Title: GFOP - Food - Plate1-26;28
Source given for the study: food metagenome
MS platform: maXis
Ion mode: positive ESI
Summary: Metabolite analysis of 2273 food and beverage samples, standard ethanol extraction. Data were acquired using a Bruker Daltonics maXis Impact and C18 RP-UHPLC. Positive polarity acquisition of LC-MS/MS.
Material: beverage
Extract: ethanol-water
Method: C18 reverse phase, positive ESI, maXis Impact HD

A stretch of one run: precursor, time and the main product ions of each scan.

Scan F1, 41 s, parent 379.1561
peak_mz	I [%]
203.051	15
217.099	9
377.136	4
379.156	100

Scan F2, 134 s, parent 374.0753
peak_mz	I [%]
117.032	7
135.042	11
145.027	13
163.038	100
164.043	10
255.018	8
273.030	6

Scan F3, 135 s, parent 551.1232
peak_mz	I [%]
145.026	7
163.037	100
164.039	6
195.088	5
231.012	5
377.083	7
393.048	5
411.060	12
412.064	7
429.066	13
447.084	5

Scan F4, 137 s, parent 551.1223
peak_mz	I [%]
163.038	100
164.041	7
249.025	5
255.014	4
411.062	13
429.067	15

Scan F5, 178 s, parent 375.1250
peak_mz	I [%]
145.028	10
177.053	36
178.055	6
185.043	6
195.063	7
199.091	21
241.098	5
375.125	100

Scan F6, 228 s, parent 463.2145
peak_mz	I [%]
303.049	100
304.051	13
463.214	16

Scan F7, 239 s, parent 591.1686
peak_mz	I [%]
107.049	2
158.996	2
275.089	1
297.069	3
304.070	3
313.037	2
317.082	15
318.085	4
459.122	3
588.405	3
591.168	100

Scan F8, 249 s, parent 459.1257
peak_mz	I [%]
87.045	6
107.048	5
185.038	7
297.071	24
313.037	24
331.051	32
332.050	9
349.055	35
350.064	12
391.064	5
459.125	100

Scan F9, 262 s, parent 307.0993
peak_mz	I [%]
92.049	13
108.043	46
127.048	10
141.051	6
154.059	13
155.068	5
156.010	45
156.075	100
157.050	7
173.057	11
230.079	7
245.101	6

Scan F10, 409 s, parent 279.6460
peak_mz	I [%]
86.097	10
104.107	64
112.989	33
118.920	7
124.997	33
130.998	14
136.928	24
139.029	9
149.005	9
154.940	27
162.944	25
172.950	30
180.957	17
184.072	100
192.958	8
198.966	30
210.965	15
216.977	18
228.978	17
240.100	7
250.110	10
258.038	8

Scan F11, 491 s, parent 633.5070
peak_mz	I [%]
383.312	7
405.296	5
411.345	19
412.346	5
433.329	9
434.334	6
439.378	7
467.411	8
468.408	5
519.256	7
633.507	100

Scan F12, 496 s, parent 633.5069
peak_mz	I [%]
183.174	7
383.305	4
384.319	4
411.345	18
412.351	6
433.328	11
439.375	6
519.268	6
633.505	100

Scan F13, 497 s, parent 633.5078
peak_mz	I [%]
183.173	8
383.314	5
405.297	7
411.345	9
412.346	7
433.333	9
439.379	11
440.382	4
461.365	6
468.404	5
633.508	100

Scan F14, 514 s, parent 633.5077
peak_mz	I [%]
95.088	2
127.111	2
155.141	3
183.175	7
211.206	2
383.315	8
384.319	3
405.300	6
406.304	1
411.346	22
412.350	9
413.356	1
433.328	11
434.321	4
439.379	10
440.387	2
461.356	4
462.372	3
467.412	7
468.413	2
489.393	2
633.507	100

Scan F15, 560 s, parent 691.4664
peak_mz	I [%]
80.947	30
82.944	5
383.323	9
405.295	4
411.349	10
433.334	5
439.372	5
467.408	6
549.490	15
550.495	6
633.508	100
634.506	31
635.514	12

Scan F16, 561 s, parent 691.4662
peak_mz	I [%]
80.947	22
82.948	6
127.107	5
411.342	4
433.336	5
467.407	8
549.485	12
550.488	4
633.505	100
634.509	35
635.518	8

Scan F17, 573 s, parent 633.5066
peak_mz	I [%]
95.086	1
109.101	2
127.110	4
155.140	1
183.173	5
211.205	2
383.316	10
384.322	2
405.296	6
406.300	1
411.346	13
412.349	4
433.329	7
434.333	2
439.378	5
440.382	2
461.359	2
467.410	10
468.414	3
489.393	4
490.393	2
633.507	100

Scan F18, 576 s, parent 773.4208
peak_mz	I [%]
184.072	93
185.076	10
383.312	5
411.355	8
433.330	9
467.405	6
633.508	100
634.511	38
635.510	5

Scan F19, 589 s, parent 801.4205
peak_mz	I [%]
184.072	24
195.085	5
383.314	6
433.333	5
467.408	4
633.506	100
634.510	43
635.506	6

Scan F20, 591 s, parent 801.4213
peak_mz	I [%]
184.073	24
195.086	7
405.294	8
411.344	5
433.329	5
467.410	6
489.392	5
633.506	100
634.510	42
635.516	12

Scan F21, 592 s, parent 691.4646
peak_mz	I [%]
80.948	14
82.944	7
383.314	7
411.345	5
467.403	5
633.506	100
634.510	38
689.525	4

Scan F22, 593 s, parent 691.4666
peak_mz	I [%]
80.946	20
411.351	7
433.319	5
467.417	7
633.505	100
634.511	38
635.514	6
689.503	6

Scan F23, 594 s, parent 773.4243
peak_mz	I [%]
184.072	50
411.349	10
467.411	6
633.508	100
634.511	50
635.511	10

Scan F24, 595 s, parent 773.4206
peak_mz	I [%]
127.110	4
184.071	61
383.314	5
411.345	5
633.505	100
634.509	43
635.512	6

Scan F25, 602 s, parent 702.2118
peak_mz	I [%]
223.063	50
224.062	10
225.044	15
281.049	12
285.008	39
286.007	11
297.076	10
299.060	77
301.059	13
341.015	15
355.070	100
356.070	33
357.067	17
359.027	57
360.032	16
371.100	20
372.103	13
373.094	10
429.092	26
430.083	10
633.506	46
634.508	13

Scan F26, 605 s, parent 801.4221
peak_mz	I [%]
184.072	8
383.314	5
633.506	100
634.510	39
635.516	10

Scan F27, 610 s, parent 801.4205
peak_mz	I [%]
184.070	6
405.294	4
411.345	5
433.327	5
633.508	100
634.510	42
635.514	10

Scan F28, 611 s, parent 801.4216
peak_mz	I [%]
184.072	5
411.345	5
633.507	100
634.509	40
635.515	12

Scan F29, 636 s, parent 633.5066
peak_mz	I [%]
127.109	4
155.141	2
183.173	5
211.200	2
355.282	2
383.315	7
384.318	3
405.297	6
406.295	1
411.346	12
412.345	4
433.328	6
434.329	1
439.378	6
440.373	1
461.360	3
467.412	6
468.417	4
489.389	4
490.396	1
633.507	100

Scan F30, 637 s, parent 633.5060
peak_mz	I [%]
71.086	1
109.103	2
127.110	4
183.171	4
211.208	1
383.314	12
384.318	2
405.297	7
411.347	13
412.346	4
413.354	1
433.327	7
434.331	2
439.380	3
440.381	2
461.367	4
467.408	10
468.407	4
489.391	4
633.507	100

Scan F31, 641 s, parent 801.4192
peak_mz	I [%]
383.314	4
411.347	6
433.330	4
633.507	100
634.510	39
635.513	10

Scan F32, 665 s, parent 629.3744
peak_mz	I [%]
127.111	7
183.174	10
383.317	8
405.285	5
411.342	25
412.352	6
433.326	4
439.380	7
467.407	9
489.392	9
627.499	4
629.373	100

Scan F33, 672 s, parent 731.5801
peak_mz	I [%]
265.176	13
293.204	13
439.376	6
461.356	5
531.403	13
731.578	100

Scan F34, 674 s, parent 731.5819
peak_mz	I [%]
265.176	12
293.202	4
531.405	11
731.579	100

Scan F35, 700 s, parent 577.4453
peak_mz	I [%]
127.108	7
183.170	4
355.285	15
377.263	4
378.278	5
383.316	13
384.317	3
405.294	9
411.344	17
433.330	11
434.330	3
574.496	4
575.414	3
577.443	100

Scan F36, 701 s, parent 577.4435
peak_mz	I [%]
95.086	4
127.112	6
183.172	4
355.284	15
377.261	8
383.316	17
384.320	5
405.308	5
411.348	17
412.347	5
433.321	4
439.372	4
575.427	4
577.444	100

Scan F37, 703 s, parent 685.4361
peak_mz	I [%]
685.435	100

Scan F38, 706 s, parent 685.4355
peak_mz	I [%]
685.436	100

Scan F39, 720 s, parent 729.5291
peak_mz	I [%]
439.379	9
461.358	6
661.538	100
662.541	43
663.550	12
685.436	11
686.439	9

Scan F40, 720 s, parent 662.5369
peak_mz	I [%]
127.110	7
155.144	9
183.171	13
383.316	8
405.295	8
411.347	7
412.352	7
439.380	50
440.382	22
441.388	7
461.359	22
495.440	7
662.541	100

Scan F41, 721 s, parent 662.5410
peak_mz	I [%]
95.083	4
123.113	3
183.173	10
211.212	4
383.306	9
405.298	8
411.346	12
433.326	7
439.378	45
440.382	14
441.387	3
461.357	33
462.375	6
467.405	9
468.418	4
489.380	3
495.431	5
551.329	4
662.539	100

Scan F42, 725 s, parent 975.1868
peak_mz	I [%]
283.258	5
311.293	9
975.187	100

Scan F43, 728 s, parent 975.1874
peak_mz	I [%]
283.266	5
311.297	4
975.190	100

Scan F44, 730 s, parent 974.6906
peak_mz	I [%]
311.290	8
974.687	100

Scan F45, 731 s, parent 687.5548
peak_mz	I [%]
110.105	5
127.109	11
184.175	5
383.314	16
405.296	9
439.380	5
465.392	9
487.383	7
495.451	5
521.459	8
522.460	7
687.555	100

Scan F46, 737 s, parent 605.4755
peak_mz	I [%]
183.167	5
383.312	23
384.316	9
405.295	10
406.296	5
439.378	11
440.381	6
461.360	9
605.475	100

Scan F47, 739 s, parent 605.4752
peak_mz	I [%]
109.098	5
127.109	6
165.163	3
183.173	9
383.315	35
384.320	4
405.296	16
411.348	3
439.377	21
440.386	4
461.363	8
605.476	100

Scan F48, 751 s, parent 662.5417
peak_mz	I [%]
183.171	7
383.315	22
405.296	5
411.349	10
439.381	28
440.384	16
461.355	18
462.362	8
467.401	7
495.444	15
517.430	6
518.427	7
662.540	100

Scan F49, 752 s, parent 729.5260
peak_mz	I [%]
439.375	14
461.359	7
462.358	4
661.538	100
662.542	47
663.542	7

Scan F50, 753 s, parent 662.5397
peak_mz	I [%]
383.314	13
405.298	11
411.350	6
439.381	32
440.378	11
461.364	17
462.365	5
467.414	9
495.432	8
496.451	5
517.426	12
662.539	100
